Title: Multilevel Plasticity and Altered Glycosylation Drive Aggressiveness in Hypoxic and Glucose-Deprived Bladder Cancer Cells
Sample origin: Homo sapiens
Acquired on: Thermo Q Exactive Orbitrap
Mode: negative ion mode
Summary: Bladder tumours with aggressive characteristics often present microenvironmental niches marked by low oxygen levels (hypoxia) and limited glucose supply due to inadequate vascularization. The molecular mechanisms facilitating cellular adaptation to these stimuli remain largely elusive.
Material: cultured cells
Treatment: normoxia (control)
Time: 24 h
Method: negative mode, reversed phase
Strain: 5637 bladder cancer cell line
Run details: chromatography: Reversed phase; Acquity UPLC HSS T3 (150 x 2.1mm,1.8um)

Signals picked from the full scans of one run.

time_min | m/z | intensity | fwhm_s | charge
0.35 | 252.997 | 1.3e5 | 36 | -
0.35 | 341.867 | 1.3e5 | 40 | -
0.35 | 397.869 | 1.1e5 | 35 | -
0.35 | 257.955 | 6.4e4 | 28 | -
0.35 | 232.915 | 6.2e4 | 16 | -
0.35 | 207.941 | 5.6e4 | 14 | -
0.35 | 155.909 | 5.3e4 | 8 | -
0.37 | 188.861 | 1.1e5 | 40 | -
0.37 | 174.964 | 7.7e4 | 17 | -
0.37 | 242.908 | 7.3e4 | 37 | -
0.37 | 233.947 | 6.9e4 | 25 | -
0.37 | 237.888 | 6.2e4 | 36 | -
0.37 | 226.913 | 6.0e4 | 20 | -
0.37 | 150.989 | 5.8e4 | 14 | -
0.37 | 289.855 | 5.0e4 | 16 | -
0.39 | 134.987 | 5.3e5 | 36 | -
0.39 | 87.924 | 3.1e5 | 43 | -
0.39 | 215.880 | 2.1e5 | 40 | -
0.39 | 281.856 | 1.9e5 | 40 | -
0.39 | 299.825 | 1.7e5 | 39 | -
0.39 | 314.819 | 1.6e5 | 39 | -
0.39 | 119.914 | 1.6e5 | 42 | -
0.39 | 359.872 | 1.3e5 | 42 | -
0.39 | 342.825 | 1.2e5 | 40 | -
0.39 | 162.931 | 1.0e5 | 40 | -
0.39 | 184.876 | 7.2e4 | 35 | -
0.39 | 456.755 | 7.2e4 | 22 | -
0.39 | 272.884 | 7.0e4 | 18 | -
0.39 | 242.877 | 6.9e4 | 26 | -
0.39 | 445.813 | 6.7e4 | 24 | -
0.39 | 469.799 | 6.3e4 | 15 | -
0.41 | 161.925 | 4.2e5 | 43 | -
0.41 | 240.903 | 3.9e5 | 40 | -
0.41 | 257.902 | 2.2e5 | 38 | -
0.41 | 326.844 | 2.0e5 | 38 | -
0.41 | 213.875 | 1.3e5 | 40 | -
0.41 | 208.098 | 5.2e4 | 7 | -
0.43 | 208.936 | 3.1e5 | 42 | -
0.43 | 170.884 | 3.0e5 | 40 | -
0.43 | 166.924 | 2.8e5 | 40 | -
0.43 | 203.937 | 1.2e5 | 39 | -
0.43 | 179.003 | 7.7e4 | 13 | -
0.43 | 219.176 | 7.2e4 | 30 | -
0.43 | 144.909 | 6.9e4 | 30 | -
0.43 | 256.839 | 6.2e4 | 25 | -
0.43 | 161.884 | 6.1e4 | 21 | -
0.46 | 300.891 | 2.4e5 | 36 | -
0.46 | 218.983 | 1.2e5 | 40 | -
0.46 | 408.791 | 7.5e4 | 36 | -
0.46 | 168.931 | 6.9e4 | 16 | -
0.46 | 137.909 | 4.9e4 | 12 | -
0.48 | 175.959 | 3.3e5 | 40 | -
0.48 | 144.943 | 3.3e5 | 39 | -
0.48 | 322.892 | 7.0e4 | 8 | -
0.48 | 295.917 | 5.4e4 | 8 | -
0.50 | 195.888 | 1.6e5 | 40 | -
0.50 | 209.935 | 1.4e5 | 42 | -
0.50 | 179.042 | 9.2e4 | 33 | -
0.50 | 322.853 | 5.4e4 | 9 | -
0.52 | 123.901 | 6.0e5 | 41 | -
0.52 | 306.860 | 4.0e5 | 39 | -
0.52 | 178.916 | 3.7e5 | 41 | -
0.52 | 140.985 | 3.3e5 | 43 | -
0.52 | 409.820 | 1.1e5 | 36 | -
0.52 | 225.909 | 7.6e4 | 39 | -
0.52 | 242.917 | 6.8e4 | 31 | -
0.52 | 212.916 | 6.8e4 | 35 | -
0.52 | 296.852 | 6.5e4 | 32 | -
0.52 | 341.819 | 6.3e4 | 7 | -
0.52 | 526.749 | 5.3e4 | 12 | -
0.54 | 191.855 | 3.3e5 | 40 | -
0.54 | 206.922 | 2.9e5 | 40 | -
0.54 | 124.890 | 2.8e5 | 40 | -
0.54 | 178.949 | 2.3e5 | 39 | -
0.54 | 98.955 | 1.8e5 | 43 | -
0.54 | 152.894 | 1.5e5 | 39 | -
0.54 | 166.891 | 7.1e4 | 25 | -
0.54 | 248.913 | 6.8e4 | 32 | -
0.54 | 318.799 | 6.3e4 | 11 | -
0.54 | 243.904 | 5.5e4 | 11 | -
0.54 | 322.864 | 5.4e4 | 13 | -
0.57 | 250.859 | 1.6e5 | 39 | -
0.57 | 316.802 | 9.2e4 | 36 | -
0.57 | 136.932 | 6.3e4 | 34 | -
0.57 | 436.818 | 6.0e4 | 7 | -
0.57 | 294.887 | 5.8e4 | 5 | -
0.59 | 180.919 | 6.5e5 | 40 | -
0.59 | 195.906 | 5.7e5 | 42 | -
0.59 | 226.918 | 4.8e5 | 40 | -
0.59 | 370.870 | 2.5e5 | 39 | -
0.59 | 213.883 | 2.2e5 | 40 | -
0.59 | 230.883 | 2.2e5 | 39 | -
0.59 | 287.799 | 1.2e5 | 38 | -
0.63 | 321.900 | 5.3e5 | 5 | 1
0.63 | 293.905 | 4.2e5 | 5 | -
0.63 | 275.881 | 3.0e5 | 41 | -
0.63 | 303.913 | 2.9e5 | 7 | -
0.63 | 338.890 | 2.8e5 | 5 | -
0.63 | 241.911 | 2.6e5 | 40 | -
0.63 | 434.868 | 2.4e5 | 7 | -
